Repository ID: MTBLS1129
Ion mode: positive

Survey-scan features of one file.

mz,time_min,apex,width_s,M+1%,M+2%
745.448,4.17,4.0e4,2,-,-
615.205,4.17,3.4e4,1,-,-
746.440,4.17,3.3e4,2,-,-
771.278,4.17,7.0e4,3,-,-
637.905,4.17,6.9e4,2,-,-
543.483,4.17,6.4e4,2,-,-
762.269,4.17,6.1e4,2,-,-
549.923,4.17,6.0e4,2,-,-
639.728,4.17,5.6e4,1,-,-
763.656,4.17,5.5e4,2,-,-
544.331,4.17,5.4e4,2,-,-
637.398,4.17,5.2e4,2,-,-
550.772,4.17,5.1e4,2,-,-
771.675,4.17,5.1e4,2,-,-
947.585,4.17,4.8e4,2,-,-
544.480,4.17,4.8e4,2,-,-
557.324,4.17,4.6e4,2,-,-
639.872,4.17,4.3e4,2,110,-
947.335,4.17,4.1e4,2,-,-
547.621,4.17,3.9e4,2,-,-
551.471,4.17,3.8e4,1,-,-
553.471,4.17,3.8e4,2,-,-
634.371,4.17,3.5e4,1,-,-
633.371,4.17,3.3e4,1,-,-
761.681,4.18,7.6e4,3,-,-
644.737,4.18,7.6e4,2,112,-
642.235,4.18,7.5e4,2,73,-
639.077,4.18,7.4e4,2,-,-
556.626,4.18,7.1e4,2,-,-
549.776,4.18,7.1e4,2,-,-
562.638,4.18,6.8e4,2,-,-
553.626,4.18,6.7e4,2,-,-
556.204,4.18,6.3e4,2,-,-
762.869,4.18,6.1e4,1,-,-
553.777,4.18,6.0e4,2,-,-
647.378,4.18,5.5e4,2,-,-
556.346,4.18,5.5e4,2,-,-
549.627,4.18,5.4e4,2,-,-
643.061,4.18,5.3e4,1,-,-
628.052,4.18,5.2e4,2,-,-
761.275,4.18,4.3e4,1,-,-
551.188,4.18,4.3e4,2,-,-
958.340,4.18,4.2e4,2,-,-
640.053,4.18,4.2e4,1,-,-
958.590,4.18,4.2e4,2,-,-
636.721,4.18,4.1e4,1,-,-
649.239,4.18,3.9e4,1,-,-
641.228,4.18,3.5e4,2,-,-
762.664,4.18,7.6e4,3,-,-
650.234,4.18,7.6e4,2,59,-
562.350,4.18,7.4e4,2,-,-
562.493,4.18,7.3e4,2,-,-
646.395,4.18,7.0e4,2,167,-
779.290,4.18,6.7e4,2,-,-
770.279,4.18,6.4e4,3,-,-
780.274,4.18,6.1e4,2,-,-
563.348,4.18,6.1e4,2,-,-
563.627,4.18,5.8e4,2,-,-
557.476,4.18,5.7e4,2,-,-
557.622,4.18,5.4e4,2,-,-
652.088,4.18,5.2e4,2,-,-
648.378,4.18,5.2e4,2,69,-
653.588,4.18,5.1e4,2,-,-
647.228,4.18,5.1e4,2,-,-
570.334,4.18,5.0e4,2,-,-
771.075,4.18,5.0e4,2,-,-
561.641,4.18,4.9e4,1,-,-
659.916,4.18,4.7e4,2,-,-
654.884,4.18,4.6e4,2,-,-
969.350,4.18,4.5e4,1,-,-
566.353,4.18,4.2e4,2,-,-
560.777,4.18,4.1e4,2,-,-
649.401,4.18,4.1e4,2,133,-
649.879,4.18,3.9e4,2,-,-
658.386,4.18,3.8e4,2,-,-
560.474,4.18,3.7e4,2,-,-
781.467,4.18,3.1e4,1,-,-
789.483,4.18,3.1e4,2,-,-
663.391,4.18,3.0e4,2,-,-
564.476,4.18,2.9e4,1,-,-
652.589,4.19,7.5e4,3,-,-
563.206,4.19,7.1e4,2,-,-
780.080,4.19,6.2e4,2,-,-
568.937,4.19,6.2e4,2,-,-
563.775,4.19,6.0e4,2,-,-
567.940,4.19,6.0e4,2,-,-
568.498,4.19,5.9e4,2,-,-
788.884,4.19,5.8e4,2,62,-
572.486,4.19,5.7e4,2,57,-
656.906,4.19,5.7e4,4,-,-
556.065,4.19,5.4e4,2,-,-
789.086,4.19,5.3e4,2,-,-
656.743,4.19,5.3e4,2,-,-
654.725,4.19,4.9e4,2,-,-
779.084,4.19,4.9e4,2,-,-
563.911,4.19,4.7e4,2,-,-
567.786,4.19,4.5e4,1,-,-
560.621,4.19,4.4e4,2,-,-
568.088,4.19,4.3e4,2,-,-
657.383,4.19,4.1e4,2,-,-
